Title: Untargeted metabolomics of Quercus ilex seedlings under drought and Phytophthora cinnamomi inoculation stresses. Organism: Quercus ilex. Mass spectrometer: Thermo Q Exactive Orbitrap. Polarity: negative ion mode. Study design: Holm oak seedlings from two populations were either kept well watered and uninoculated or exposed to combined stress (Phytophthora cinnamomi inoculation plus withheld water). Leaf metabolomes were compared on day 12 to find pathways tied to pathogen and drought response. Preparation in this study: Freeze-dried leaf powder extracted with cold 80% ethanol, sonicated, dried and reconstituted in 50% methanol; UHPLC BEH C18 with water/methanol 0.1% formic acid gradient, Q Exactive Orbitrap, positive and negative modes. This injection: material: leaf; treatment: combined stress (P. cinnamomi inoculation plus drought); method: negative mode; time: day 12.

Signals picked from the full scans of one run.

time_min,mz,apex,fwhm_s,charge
6.42,485.1276,1.5e6,3,1
6.42,739.3176,1.0e6,3,1
6.42,659.1648,9.6e5,3,1
6.42,525.1974,9.5e5,3,-
6.43,295.0586,1.7e6,3,-
6.43,761.3000,1.2e6,3,1
6.43,297.0067,8.2e5,3,-
6.43,317.0405,2.7e6,3,1
6.43,675.2865,2.0e6,3,1
6.43,645.2763,1.6e6,3,1
6.43,401.0487,1.6e6,3,1
6.43,281.0342,1.3e6,3,-
6.43,265.0691,1.1e6,3,-
6.43,339.0224,1.1e6,4,-
6.44,439.1349,2.4e6,3,1
6.44,461.1172,9.9e5,3,-
6.44,287.0504,2.7e6,4,1
6.45,525.2184,3.7e6,3,1
6.45,485.3345,1.4e6,3,1
6.45,775.2816,1.3e6,5,1
6.45,209.0793,9.8e5,3,-
6.46,495.1873,3.1e6,3,1
6.46,145.0869,1.7e6,3,-
6.46,430.1797,1.4e6,6,-
6.46,643.2764,1.1e6,3,1
6.46,463.2187,9.0e5,3,1
6.47,497.1660,2.7e6,6,1
6.47,551.2708,2.5e6,3,1
6.47,232.9443,1.0e6,3,-
6.47,357.1553,9.4e5,3,-
6.47,591.2286,8.4e5,3,-
6.47,507.2440,7.7e5,3,1
6.48,447.0932,6.1e6,3,1
6.48,547.2393,2.6e6,5,-
6.48,445.1507,9.0e5,3,-
6.48,539.2341,3.1e6,3,1
6.48,421.2807,2.1e6,4,1
6.48,791.2772,1.4e6,5,1
6.49,429.1764,6.0e6,6,-
6.49,354.2396,1.8e6,3,1
6.49,745.2724,1.6e6,3,1
6.49,513.2547,1.0e6,3,1
6.49,553.2293,1.0e6,3,1
6.49,80.3903,8.9e5,1,-
6.49,459.1380,8.7e5,3,-
6.49,468.2325,5.7e6,3,1
6.49,80.3908,2.2e6,1,-
6.49,813.2973,1.8e6,3,1
6.49,637.2342,8.8e5,3,1
6.50,445.1690,6.3e6,4,1
6.50,497.2240,3.4e6,3,1
6.50,493.2291,3.1e6,8,1
6.50,517.1920,2.4e6,4,1
6.50,181.0506,3.4e6,3,1
6.50,859.4764,9.4e5,3,1
6.51,561.2163,1.5e6,4,1
6.51,80.3908,5.9e6,3,-
6.51,80.5035,2.9e6,2,-
6.51,481.1715,2.5e6,3,1
6.51,677.4930,2.4e6,3,1
6.51,80.5022,1.8e6,3,-
6.51,861.6057,9.9e5,3,1
6.51,463.1800,9.3e5,4,1
6.51,475.1812,8.1e5,3,1
6.52,293.0490,2.0e6,5,-
6.52,565.2109,1.1e6,3,-
6.52,795.4328,4.7e6,4,1
6.52,593.2058,1.1e6,3,1
6.53,809.4484,6.5e6,5,1
6.53,740.4924,3.9e6,4,1
6.53,417.1765,2.1e6,3,1
6.53,789.4805,1.6e6,4,1
6.53,531.2442,1.6e6,3,1
6.53,965.6542,5.4e6,2,1
6.53,328.0248,1.5e6,4,1
6.53,251.0900,8.8e5,4,-
6.53,987.6367,8.6e5,2,1
6.54,401.1426,3.6e6,2,1
6.54,340.0610,9.6e5,3,1
6.54,429.1399,2.2e6,3,1
6.54,597.2894,1.2e6,2,1
6.54,497.2029,1.0e6,4,1
6.54,633.2548,9.9e5,3,-
6.54,575.3070,9.2e5,3,1
6.54,679.2600,8.8e5,3,-
6.55,385.1267,6.4e6,3,1
6.55,377.1191,2.7e6,3,1
6.55,387.0752,1.6e6,3,1
6.55,577.2499,1.2e6,4,1
6.55,371.1020,8.2e5,3,-
6.55,543.1327,1.8e6,3,1
6.55,407.1086,1.6e6,3,1
6.55,481.2289,1.5e6,4,-
6.55,347.1708,1.3e6,9,1
6.56,489.1038,6.5e6,3,1
6.56,645.2761,6.0e6,3,1
6.56,511.2182,1.1e6,3,1
6.56,469.1925,8.3e5,3,1
6.56,511.1451,3.1e6,3,1
6.56,483.1852,2.2e6,3,1
